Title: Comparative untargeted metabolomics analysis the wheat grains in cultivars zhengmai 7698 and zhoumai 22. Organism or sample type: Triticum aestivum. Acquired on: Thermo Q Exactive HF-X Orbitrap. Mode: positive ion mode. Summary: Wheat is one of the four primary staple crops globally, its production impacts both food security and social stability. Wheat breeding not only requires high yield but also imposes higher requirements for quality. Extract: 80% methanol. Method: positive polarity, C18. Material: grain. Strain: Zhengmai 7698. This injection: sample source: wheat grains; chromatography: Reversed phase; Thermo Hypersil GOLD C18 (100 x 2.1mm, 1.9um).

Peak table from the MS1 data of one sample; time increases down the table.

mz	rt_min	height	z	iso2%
780.4409	11.36	4.3e6	1	-
163.0131	11.37	1.4e7	-	-
850.5443	11.37	1.2e7	1	-
645.6270	11.37	1.1e7	1	-
350.2817	11.37	4.8e6	-	-
444.3530	11.37	4.3e6	-	-
984.5120	11.37	4.1e6	1	-
758.6498	11.38	1.5e7	1	15
204.9572	11.38	6.4e6	-	-
962.5199	11.38	3.4e6	-	-
396.2783	11.38	3.4e6	-	-
758.6968	11.39	5.1e6	-	-
406.7480	11.39	4.2e6	-	-
781.0522	11.40	2.1e7	1	-
955.5971	11.40	6.4e6	1	18
855.4983	11.40	5.5e6	-	-
917.5292	11.40	4.8e6	-	-
826.5459	11.40	4.2e6	-	-
1148.8384	11.40	3.7e6	2	-
766.5793	11.41	1.4e7	1	15
1159.3320	11.41	1.2e7	2	-
797.5264	11.41	1.1e7	-	-
391.2742	11.41	1.1e7	-	-
335.2431	11.41	5.4e6	-	-
1182.8293	11.41	4.1e6	1	-
449.3391	11.42	7.2e6	1	-
1193.3282	11.42	3.6e6	2	-
817.5435	11.43	2.5e7	1	14
770.0561	11.43	8.8e6	1	-
582.5455	11.43	3.6e6	-	-
762.5043	11.44	2.6e7	1	-
796.5237	11.44	2.5e7	-	-
784.4858	11.44	1.7e7	1	-
137.0659	11.44	6.1e6	-	-
141.0311	11.45	1.1e7	-	-
111.0208	11.45	6.5e6	-	-
390.7730	11.46	1.8e7	1	-
798.5264	11.46	4.9e6	-	-
381.2677	11.46	3.6e6	-	-
184.0735	11.47	2.2e7	1	-
758.6321	11.47	1.4e7	-	-
620.5335	11.47	8.0e6	-	-
597.4874	11.47	7.0e6	1	-
483.3061	11.47	5.8e6	2	-
449.2812	11.47	3.4e6	-	-
411.3252	11.48	2.0e7	1	-
191.1068	11.48	1.5e7	1	-
220.9347	11.48	1.3e7	-	-
432.2999	11.48	1.1e7	-	-
339.2895	11.48	1.1e7	1	-
410.3176	11.48	9.9e6	-	-
151.0754	11.48	7.2e6	-	-
107.2884	11.48	4.9e6	-	-
721.1850	11.48	4.6e6	1	56
463.3184	11.48	3.4e6	-	-
740.5220	11.49	1.5e7	1	12
602.5171	11.49	7.7e6	-	-
105.0400	11.49	7.5e6	-	-
910.5089	11.49	5.9e6	1	-
418.8797	11.49	4.9e6	-	-
981.5921	11.49	4.2e6	1	-
653.4521	11.49	4.0e6	-	-
184.9736	11.50	6.6e6	-	-
166.0615	11.50	3.7e6	-	-
811.5376	11.50	3.6e6	2	-
284.2948	11.52	1.7e7	1	-
645.4704	11.52	1.1e7	1	-
480.8502	11.52	4.3e6	-	-
583.3968	11.53	1.6e7	1	-
471.2994	11.53	1.4e7	1	-
350.8924	11.53	1.1e7	-	-
503.4436	11.53	7.4e6	1	-
314.9312	11.53	6.4e6	-	-
120.0270	11.53	5.2e6	-	-
842.5222	11.54	2.1e7	-	-
282.9052	11.54	1.4e7	-	-
1156.3241	11.54	1.2e7	2	-
438.3431	11.54	1.2e7	1	-
870.0761	11.54	1.0e7	2	-
593.5983	11.54	4.2e6	-	-
221.6325	11.54	4.0e6	-	-
188.6484	11.54	3.8e6	-	-
1248.8575	11.54	3.8e6	2	-
1147.8019	11.54	3.5e6	2	-
119.0556	11.55	4.9e6	-	-
490.2820	11.55	4.5e6	-	-
254.2480	11.55	3.7e6	-	-
303.3048	11.56	1.2e7	1	-
648.4894	11.56	1.2e7	1	-
454.3204	11.56	1.2e7	1	-
412.8631	11.56	6.1e6	-	-
533.2710	11.56	5.7e6	2	-
268.2637	11.56	4.9e6	-	-
632.4089	11.56	3.9e6	2	-
536.2747	11.56	3.6e6	-	-
615.5800	11.57	2.6e7	1	-
357.3154	11.57	1.6e7	2	-
408.3148	11.57	1.2e7	-	-
329.2421	11.57	1.1e7	2	-
843.5256	11.57	1.1e7	-	-
426.2871	11.57	7.5e6	-	-
406.3172	11.57	7.1e6	1	-
566.6238	11.57	5.4e6	1	-
736.0974	11.57	4.0e6	2	-
116.9763	11.57	3.8e6	-	-
240.2324	11.57	3.5e6	-	-
609.2916	11.57	3.5e6	-	-
444.8895	11.57	3.4e6	-	-
552.2523	11.58	2.5e7	1	-
768.5188	11.58	7.6e6	2	-
204.6614	11.58	5.8e6	-	-
149.0220	11.58	5.3e6	-	-
633.5064	11.58	4.2e6	-	-
653.4774	11.58	4.2e6	-	-
589.4809	11.58	3.8e6	-	-
376.2986	11.59	2.7e7	1	9
351.2209	11.59	2.1e7	1	-
779.0517	11.59	1.7e7	-	-
479.3329	11.59	1.1e7	1	-
427.3575	11.59	9.3e6	1	-
360.3449	11.59	7.0e6	-	-
502.3293	11.59	5.9e6	1	-
400.7582	11.59	4.6e6	-	-
327.2207	11.59	4.4e6	-	-
394.2627	11.59	3.8e6	-	-
509.4180	11.60	1.4e7	1	-
397.7542	11.60	1.2e7	2	-
116.9801	11.60	9.8e6	-	-
543.3361	11.60	4.7e6	-	-
708.0226	11.60	4.2e6	2	-
769.5237	11.60	4.0e6	-	-
528.7202	11.61	1.4e7	-	-
149.0030	11.61	1.4e7	-	-
485.3605	11.61	1.3e7	-	-
116.9810	11.61	1.2e7	-	-
449.3392	11.61	1.0e7	1	-
703.4825	11.61	3.8e6	-	-
148.9796	11.61	3.8e6	-	-
575.3622	11.61	3.4e6	-	-
221.6289	11.61	4.5e6	-	-
658.6778	11.61	3.4e6	-	-
542.8215	11.62	4.8e6	-	-
437.3302	11.62	3.8e6	-	-
908.4278	11.62	3.7e6	-	-
952.7293	11.62	3.4e6	-	-
319.1947	11.63	1.5e7	1	-
757.0438	11.63	1.1e7	-	-
658.4892	11.63	7.9e6	1	-
246.9375	11.63	7.7e6	-	-
148.9776	11.63	6.6e6	-	-
536.5043	11.63	5.9e6	-	-
235.0856	11.63	3.7e6	-	-
735.4277	11.63	3.4e6	-	-
554.5148	11.64	1.2e7	1	-
716.5676	11.64	6.4e6	1	-
441.8808	11.64	5.1e6	-	-
405.3042	11.64	4.3e6	-	-
1136.3282	11.64	3.5e6	2	-
262.9927	11.65	2.6e7	-	-
378.7642	11.65	1.3e7	-	-
529.2218	11.65	9.8e6	-	-
248.9771	11.65	6.1e6	-	-
264.9903	11.65	6.0e6	-	-
425.3414	11.65	5.4e6	-	-
355.2523	11.65	4.7e6	-	-
257.0101	11.65	4.0e6	-	-
734.7493	11.65	3.6e6	-	-
149.0177	11.66	2.3e7	-	-
116.9900	11.66	1.8e7	-	-
181.0347	11.66	5.7e6	-	-
249.1011	11.66	5.4e6	-	-
735.5413	11.66	4.1e6	2	-
268.9484	11.66	3.8e6	-	-
232.9284	11.67	2.6e7	-	-
116.9810	11.67	2.1e7	-	-
657.4858	11.67	1.7e7	-	-
779.5501	11.67	1.0e7	2	-
740.5561	11.67	1.0e7	1	-
593.6989	11.67	7.7e6	2	-
754.5229	11.67	7.5e6	1	-
248.9399	11.67	6.9e6	-	-
758.0506	11.67	6.5e6	-	-
411.7697	11.67	5.7e6	-	-
246.9290	11.67	5.0e6	-	-
951.7256	11.67	4.3e6	-	-
603.6490	11.67	3.8e6	-	-
278.9521	11.67	3.4e6	-	-
230.9666	11.68	2.4e7	1	27
800.5191	11.68	1.3e7	1	-
538.6701	11.68	6.6e6	-	-
203.0594	11.68	4.1e6	-	-
218.9857	11.68	3.7e6	-	-
148.9946	11.68	3.7e6	-	-
412.9209	11.68	3.6e6	-	-
163.0644	11.68	3.6e6	-	-
246.9585	11.68	3.5e6	-	-
608.5017	11.69	2.0e7	1	-
419.7371	11.69	2.0e7	2	-
153.0435	11.69	1.7e7	-	-
604.7916	11.69	8.5e6	-	-
148.9785	11.69	7.5e6	-	-
346.2719	11.69	6.9e6	-	-
116.9629	11.69	6.5e6	-	-
265.9580	11.69	5.1e6	-	-
1158.8402	11.69	5.0e6	-	-
139.0256	11.69	4.7e6	-	-
484.7161	11.69	4.6e6	2	-
359.2470	11.69	4.5e6	-	-
226.9994	11.69	4.1e6	-	-
219.0543	11.69	4.0e6	-	-
183.0428	11.69	3.6e6	-	-
272.9596	11.69	3.4e6	-	-
394.9126	11.70	1.5e7	-	-
353.2366	11.70	1.2e7	-	-
636.8179	11.70	7.3e6	-	-
451.3553	11.70	6.9e6	-	-
204.9700	11.70	6.5e6	-	-
486.3638	11.70	4.3e6	-	-
492.8440	11.70	3.8e6	-	-
217.0751	11.71	6.2e6	-	-
361.3081	11.71	5.0e6	-	-
385.9074	11.71	4.7e6	-	-
547.3310	11.71	3.4e6	-	-
167.0592	11.72	1.7e7	-	-
131.0018	11.72	8.3e6	-	-
148.9967	11.72	8.2e6	-	-
844.5363	11.72	8.1e6	-	-
116.9749	11.72	5.5e6	-	-
250.9752	11.72	4.5e6	-	-
263.9939	11.72	4.0e6	-	-
344.8758	11.73	2.1e7	-	-
779.4738	11.73	1.7e7	1	-
168.0308	11.73	1.5e7	-	-
785.4641	11.73	1.1e7	1	-
327.2274	11.73	9.7e6	2	-
218.9492	11.73	6.9e6	-	-
190.9543	11.73	6.2e6	-	-
594.7060	11.73	5.1e6	2	-
321.2105	11.73	4.6e6	-	-
538.8863	11.73	4.5e6	-	-
465.7525	11.73	3.4e6	-	-
653.4538	11.74	2.7e7	1	-
116.9909	11.74	2.6e7	-	-
250.9370	11.74	2.5e7	-	-
282.9631	11.74	1.5e7	-	-
149.0297	11.74	9.7e6	-	-
116.9982	11.74	7.7e6	-	-
380.8951	11.74	6.6e6	-	-
410.7619	11.74	5.4e6	-	-
624.4754	11.74	5.0e6	1	-
395.3675	11.74	5.0e6	-	-
106.9999	11.74	4.6e6	-	-
149.0391	11.74	4.3e6	-	-
218.9109	11.74	3.8e6	-	-
699.4510	11.74	3.8e6	-	-
539.1719	11.74	3.7e6	-	-
382.9288	11.74	3.4e6	-	-
473.6911	11.75	1.6e7	2	-
408.7463	11.75	8.2e6	2	-
149.0449	11.75	8.0e6	-	-
362.8861	11.75	7.2e6	-	-
117.0087	11.75	6.1e6	-	-
392.9149	11.75	3.9e6	-	-
149.0468	11.76	6.8e6	-	-
435.7137	11.76	5.7e6	-	-
378.8952	11.76	5.7e6	-	-
117.0099	11.76	5.3e6	-	-
246.9320	11.76	4.3e6	-	-
104.0104	11.76	4.0e6	-	-
139.9972	11.76	3.4e6	-	-
529.7275	11.77	1.0e7	2	-
333.2371	11.77	9.5e6	2	-
665.4753	11.77	4.3e6	1	-
221.6318	11.77	4.2e6	-	-
406.7480	11.77	3.8e6	2	-
845.5391	11.77	3.5e6	-	-
116.9811	11.78	1.7e7	-	-
148.9988	11.78	1.0e7	-	-
527.3412	11.78	7.7e6	1	-
369.2678	11.78	6.5e6	1	-
490.8062	11.78	5.2e6	-	-
490.2118	11.78	3.5e6	-	-
464.7486	11.79	2.6e7	2	-
411.3623	11.79	2.0e7	1	-
449.3182	11.79	1.3e7	1	-
435.2122	11.79	1.1e7	-	-
149.0270	11.79	8.6e6	-	-
185.0315	11.79	8.1e6	-	-
472.7342	11.79	4.2e6	2	-
783.4477	11.79	3.4e6	-	-
533.1965	11.79	3.4e6	-	-
116.9911	11.80	1.2e7	-	-
116.9935	11.80	1.2e7	-	-
491.2201	11.80	8.3e6	2	-
149.0341	11.80	6.2e6	-	-
477.1883	11.80	5.1e6	2	-
471.7269	11.80	4.5e6	-	-
407.7559	11.80	4.3e6	-	-
392.8742	11.81	7.4e6	-	-
559.3673	11.81	4.8e6	1	-
439.7006	11.81	4.3e6	-	-
434.2036	11.81	4.0e6	-	-
247.0165	11.86	1.2e7	-	-
344.9478	11.86	9.2e6	-	-
166.0025	11.86	6.7e6	-	-
270.9385	11.86	5.4e6	-	-
233.0006	11.86	4.4e6	-	-
140.9803	11.86	3.9e6	-	-
252.8876	11.86	3.4e6	-	-
214.9899	11.87	1.8e7	-	-
268.9412	11.87	1.5e7	-	-
284.9138	11.87	1.2e7	-	-
138.9834	11.87	1.0e7	-	-
154.9557	11.87	9.0e6	-	-
236.9153	11.87	7.8e6	-	-
171.0098	11.87	5.6e6	-	-
295.9602	11.87	5.1e6	-	-
286.9106	11.87	4.6e6	-	-
312.9219	11.87	4.1e6	-	-
149.0211	11.88	1.4e7	-	-
149.0266	11.90	7.4e6	-	-
148.9966	11.93	5.6e6	-	-
